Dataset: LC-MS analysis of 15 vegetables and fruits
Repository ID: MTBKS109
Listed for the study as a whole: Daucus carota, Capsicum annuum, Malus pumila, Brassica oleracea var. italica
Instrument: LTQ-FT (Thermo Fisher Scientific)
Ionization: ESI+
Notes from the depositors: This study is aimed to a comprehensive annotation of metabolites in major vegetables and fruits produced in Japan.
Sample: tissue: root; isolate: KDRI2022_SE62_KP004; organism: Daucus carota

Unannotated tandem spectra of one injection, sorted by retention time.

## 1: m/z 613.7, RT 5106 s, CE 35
223.9 (I=20)
248.9 (I=29)
254.3 (I=19)
293.1 (I=52)
307.0 (I=32)
335.1 (I=17)
342.9 (I=44)
349.1 (I=61)
351.1 (I=50)
373.2 (I=24)
397.0 (I=29)
419.6 (I=17)
420.8 (I=50)
421.4 (I=40)
425.2 (I=20)
430.4 (I=20)
441.3 (I=28)
442.9 (I=21)
453.3 (I=16)
457.1 (I=22)
469.4 (I=23)
475.5 (I=20)
482.4 (I=28)
495.5 (I=20)
514.1 (I=29)
525.0 (I=35)
550.6 (I=21)
555.0 (I=47)
564.2 (I=28)
567.1 (I=63)
572.2 (I=39)
577.0 (I=100)
583.2 (I=34)
585.2 (I=22)
595.2 (I=78)
596.1 (I=74)

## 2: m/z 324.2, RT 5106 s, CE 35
268.1 (I=100)

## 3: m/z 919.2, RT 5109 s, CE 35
287.1 (I=100)

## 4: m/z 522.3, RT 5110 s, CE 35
183.8 (I=6)
337.3 (I=100)
503.5 (I=8)
504.4 (I=27)

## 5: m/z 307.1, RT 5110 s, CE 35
207.0 (I=100)
289.4 (I=9)

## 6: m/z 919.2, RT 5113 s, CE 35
287.0 (I=100)

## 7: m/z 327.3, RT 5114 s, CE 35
214.0 (I=6)
228.1 (I=4)
250.2 (I=5)
282.2 (I=7)
292.1 (I=5)
310.2 (I=100)
311.2 (I=5)

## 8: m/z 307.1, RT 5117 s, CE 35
207.0 (I=100)
288.7 (I=4)
289.3 (I=4)

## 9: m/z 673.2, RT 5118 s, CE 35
256.9 (I=13)
278.0 (I=15)
299.0 (I=14)
337.2 (I=21)
339.2 (I=8)
369.3 (I=13)
376.2 (I=21)
381.2 (I=12)
411.7 (I=13)
413.3 (I=7)
420.9 (I=36)
428.3 (I=14)
433.2 (I=7)
443.5 (I=24)
455.3 (I=9)
482.6 (I=22)
485.3 (I=10)
488.9 (I=19)
490.8 (I=33)
499.1 (I=8)
503.5 (I=12)
524.6 (I=7)
525.5 (I=24)
547.0 (I=46)
556.0 (I=20)
582.4 (I=14)
613.1 (I=8)
613.8 (I=10)
614.6 (I=17)
617.0 (I=9)
627.2 (I=8)
635.1 (I=7)
636.9 (I=15)
638.0 (I=23)
654.8 (I=100)
655.8 (I=14)

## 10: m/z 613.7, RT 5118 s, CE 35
271.1 (I=29)
283.2 (I=27)
293.3 (I=26)
295.4 (I=18)
298.2 (I=34)
307.3 (I=28)
311.0 (I=36)
337.1 (I=32)
339.2 (I=23)
345.1 (I=16)
349.4 (I=20)
353.4 (I=15)
360.5 (I=31)
361.2 (I=16)
369.1 (I=22)
385.5 (I=19)
439.5 (I=36)
441.4 (I=15)
453.2 (I=17)
476.3 (I=46)
497.5 (I=19)
500.0 (I=40)
509.3 (I=40)
539.1 (I=74)
550.0 (I=53)
553.3 (I=27)
554.7 (I=17)
564.3 (I=23)
567.4 (I=33)
568.2 (I=14)
569.2 (I=45)
577.0 (I=28)
578.1 (I=43)
590.0 (I=83)
595.3 (I=100)
596.3 (I=50)

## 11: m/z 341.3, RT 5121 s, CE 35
243.1 (I=5)
284.2 (I=13)
307.2 (I=6)
325.2 (I=100)
326.3 (I=5)

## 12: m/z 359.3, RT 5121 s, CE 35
247.3 (I=8)
251.2 (I=34)
265.4 (I=6)
313.2 (I=8)
323.2 (I=8)
341.2 (I=100)
342.3 (I=6)
